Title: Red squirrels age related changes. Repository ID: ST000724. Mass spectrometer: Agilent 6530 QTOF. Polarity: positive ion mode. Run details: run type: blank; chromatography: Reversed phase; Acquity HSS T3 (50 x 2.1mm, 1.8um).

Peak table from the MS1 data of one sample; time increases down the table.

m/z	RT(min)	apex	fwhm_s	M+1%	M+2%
485.327	22.26	1.3e4	3	39	-
145.954	22.26	1.1e4	5	-	-
331.230	22.26	1.1e4	3	-	-
595.382	22.26	1.1e4	3	39	-
141.959	22.26	1.1e4	5	-	-
311.251	22.26	9.5e3	3	22	-
99.969	22.26	8.4e3	5	-	-
140.994	22.26	8.0e3	6	-	-
341.253	22.26	7.6e3	3	-	-
459.312	22.26	6.9e3	3	-	-
504.323	22.26	6.5e3	3	-	-
382.253	22.26	6.1e3	2	-	-
529.350	22.26	5.2e3	3	-	-
465.352	22.26	4.8e3	4	-	-
375.254	22.26	4.6e3	4	-	-
481.348	22.26	4.6e3	4	-	-
101.965	22.26	3.3e3	6	-	-
532.362	22.26	3.2e3	3	-	-
464.340	22.26	3.2e3	3	-	-
369.261	22.26	3.2e3	3	-	-
503.332	22.26	1.1e4	3	-	-
639.408	22.26	1.0e4	4	36	13
387.254	22.26	7.3e3	3	20	-
305.245	22.26	6.4e3	4	-	-
355.279	22.26	5.4e3	4	-	-
634.451	22.26	3.4e3	4	-	-
142.990	22.26	3.4e3	5	-	-
126.986	22.26	3.1e3	6	-	-
437.325	22.26	3.0e3	3	-	-
683.434	22.27	9.3e3	3	38	-
982.672	22.27	7.2e3	2	-	-
389.267	22.27	6.1e3	3	-	-
765.985	22.28	1.5e4	2	80	-
297.148	22.28	1.4e4	2	-	-
534.297	22.28	8.0e3	3	-	-
275.634	22.28	6.4e3	2	-	-
727.460	22.28	6.4e3	4	42	17
296.148	22.28	3.9e3	3	-	-
524.801	22.29	1.5e4	6	43	22
771.965	22.29	1.4e4	5	92	-
770.963	22.29	6.0e3	5	-	-
522.797	22.29	4.8e3	3	-	-
478.329	22.31	7.2e3	5	-	-
949.626	22.33	2.1e4	3	51	17
971.610	22.34	6.3e3	3	56	22
975.647	22.34	4.5e3	3	55	27
775.985	22.34	4.0e3	4	98	-
494.294	22.34	3.8e3	3	69	-
276.634	22.35	1.5e4	5	29	-
787.985	22.35	8.9e3	3	75	-
476.277	22.35	6.8e3	3	-	-
277.632	22.35	6.5e3	5	36	-
298.146	22.35	5.4e3	5	-	-
796.973	22.35	4.4e3	3	74	-
528.826	22.35	4.3e3	4	-	-
512.357	22.35	3.8e3	3	-	-
297.650	22.35	3.8e3	8	-	-
540.321	22.36	1.5e4	3	63	-
480.314	22.36	1.2e4	2	-	-
526.301	22.36	8.5e3	4	-	-
549.325	22.36	6.5e3	2	-	-
275.635	22.36	6.0e3	5	33	-
549.809	22.36	3.8e3	3	-	-
301.642	22.36	3.7e3	3	-	-
790.990	22.36	3.3e3	3	119	-
598.268	22.36	3.2e3	6	-	-
468.355	22.36	3.1e3	4	-	-
296.147	22.36	3.0e3	3	-	-
504.314	22.36	1.7e4	3	-	-
292.656	22.36	1.4e4	3	31	-
508.344	22.36	7.6e3	3	-	-
580.298	22.36	5.5e3	5	-	-
502.322	22.36	3.2e3	3	-	-
285.222	22.37	1.3e4	3	-	-
341.266	22.37	1.1e4	3	21	-
594.375	22.37	8.9e3	3	39	-
434.772	22.37	6.0e3	2	-	-
351.253	22.37	3.3e3	3	-	-
980.653	22.37	3.0e3	4	70	-
984.684	22.38	1.1e4	4	57	-
982.671	22.38	9.9e3	4	62	-
521.336	22.38	7.8e3	6	-	-
399.308	22.38	7.1e3	4	30	-
355.281	22.38	6.2e3	4	22	-
267.212	22.38	4.1e3	4	-	-
530.334	22.38	3.9e3	5	-	-
576.285	22.38	3.4e3	4	-	-
367.286	22.38	3.2e3	2	-	-
223.167	22.38	3.2e3	5	-	-
592.339	22.39	2.1e4	3	35	-
489.354	22.39	2.0e4	3	31	16
84.960	22.39	2.0e4	5	-	-
385.292	22.39	2.0e4	3	25	-
186.981	22.39	9.4e3	21	-	-
99.969	22.39	8.8e3	21	-	-
141.959	22.39	7.7e3	5	-	-
389.268	22.39	7.5e3	3	26	-
485.329	22.39	6.4e3	3	-	-
335.256	22.39	5.9e3	3	-	-
321.243	22.39	5.9e3	4	23	-
463.338	22.39	5.6e3	4	-	-
387.256	22.39	5.6e3	3	-	-
309.240	22.39	5.6e3	2	-	-
575.396	22.39	5.5e3	3	-	-
443.334	22.39	5.3e3	5	-	-
559.395	22.39	5.2e3	3	-	-
413.271	22.39	4.9e3	4	31	-
577.402	22.39	3.9e3	2	39	-
573.372	22.39	3.9e3	3	-	-
116.986	22.39	3.8e3	4	-	-
467.366	22.39	3.8e3	4	-	-
101.965	22.39	3.8e3	5	-	-
466.359	22.39	3.6e3	5	-	-
319.265	22.39	3.4e3	4	-	-
459.323	22.39	3.4e3	3	-	-
311.256	22.39	3.2e3	4	-	-
305.245	22.39	3.2e3	3	-	-
369.341	22.39	3.1e3	4	-	-
429.318	22.40	2.2e4	3	24	-
349.215	22.40	2.0e4	3	-	-
507.364	22.40	1.6e4	2	-	-
506.357	22.40	1.4e4	4	-	-
529.338	22.40	1.0e4	4	-	-
449.360	22.40	8.3e3	3	36	-
513.355	22.40	4.7e3	4	51	-
447.341	22.40	4.2e3	5	-	-
142.990	22.40	3.9e3	5	-	-
281.246	22.40	3.4e3	4	-	-
374.301	22.40	3.2e3	2	-	-
327.233	22.41	1.1e4	2	-	-
553.325	22.41	4.2e3	5	53	-
473.345	22.41	1.9e4	3	30	-
606.309	22.41	5.6e3	8	-	-
788.990	22.41	4.7e3	5	89	-
537.311	22.41	4.1e3	7	61	-
468.387	22.41	3.5e3	2	-	-
272.665	22.41	3.0e3	6	47	-
805.007	22.42	1.2e4	4	90	-
288.641	22.42	9.6e3	6	-	-
809.988	22.42	4.8e3	3	75	-
517.372	22.43	1.6e4	4	-	-
810.987	22.43	1.1e4	4	90	-
549.317	22.43	9.6e3	3	50	-
548.814	22.43	4.3e3	6	-	-
561.395	22.44	1.6e4	4	36	-
290.639	22.44	1.2e4	7	36	-
556.442	22.44	3.6e3	5	-	-
605.424	22.45	1.4e4	3	45	-
520.809	22.45	6.6e3	3	-	-
780.979	22.45	4.7e3	4	39	-
288.141	22.45	3.7e3	5	-	-
649.449	22.46	1.2e4	3	39	-
693.476	22.46	9.6e3	3	36	-
560.313	22.46	7.6e3	6	-	-
503.311	22.46	7.4e3	3	-	-
381.243	22.46	3.8e3	2	-	-
289.144	22.46	3.1e3	5	-	-
644.491	22.46	3.1e3	4	-	-
354.411	22.46	1.8e4	5	32	-
548.366	22.46	9.2e3	3	-	-
737.504	22.46	6.0e3	3	46	-
535.829	22.46	4.5e3	6	-	-
617.278	22.46	3.5e3	7	-	-
795.999	22.46	3.5e3	4	88	-
825.551	22.46	3.5e3	3	55	-
354.408	22.47	1.3e4	4	-	-
612.323	22.48	3.7e3	8	-	-
622.407	22.48	3.0e3	3	49	-
321.244	22.49	4.0e3	6	-	-
570.346	22.49	3.9e3	4	-	-
602.298	22.49	3.1e3	5	-	-
308.190	22.50	2.1e4	4	-	-
326.164	22.50	1.3e4	4	-	-
519.339	22.50	9.2e3	8	-	-
281.245	22.50	8.6e3	8	23	-
485.336	22.50	8.4e3	3	-	-
986.692	22.50	8.0e3	4	43	-
324.164	22.50	5.0e3	3	-	-
989.697	22.50	4.9e3	5	99	-
313.171	22.50	4.6e3	3	-	-
659.387	22.50	4.3e3	4	60	-
299.257	22.50	4.1e3	5	-	-
300.287	22.50	3.9e3	2	-	-
982.657	22.50	3.3e3	7	-	-
371.188	22.50	3.3e3	2	-	-
674.416	22.50	3.2e3	5	57	-
561.410	22.51	1.8e4	11	-	-
267.163	22.51	1.6e4	3	-	-
473.331	22.51	1.1e4	7	-	-
495.368	22.51	9.3e3	3	-	-
425.358	22.51	6.5e3	3	-	-
514.350	22.51	5.8e3	3	-	-
365.188	22.51	5.5e3	4	-	-
437.322	22.51	5.4e3	5	-	-
960.667	22.51	4.3e3	4	-	-
328.154	22.51	4.1e3	7	-	-
154.598	22.51	4.0e3	3	-	-
959.660	22.51	3.8e3	3	-	-
305.661	22.51	3.7e3	3	-	-
433.321	22.51	3.1e3	5	-	-
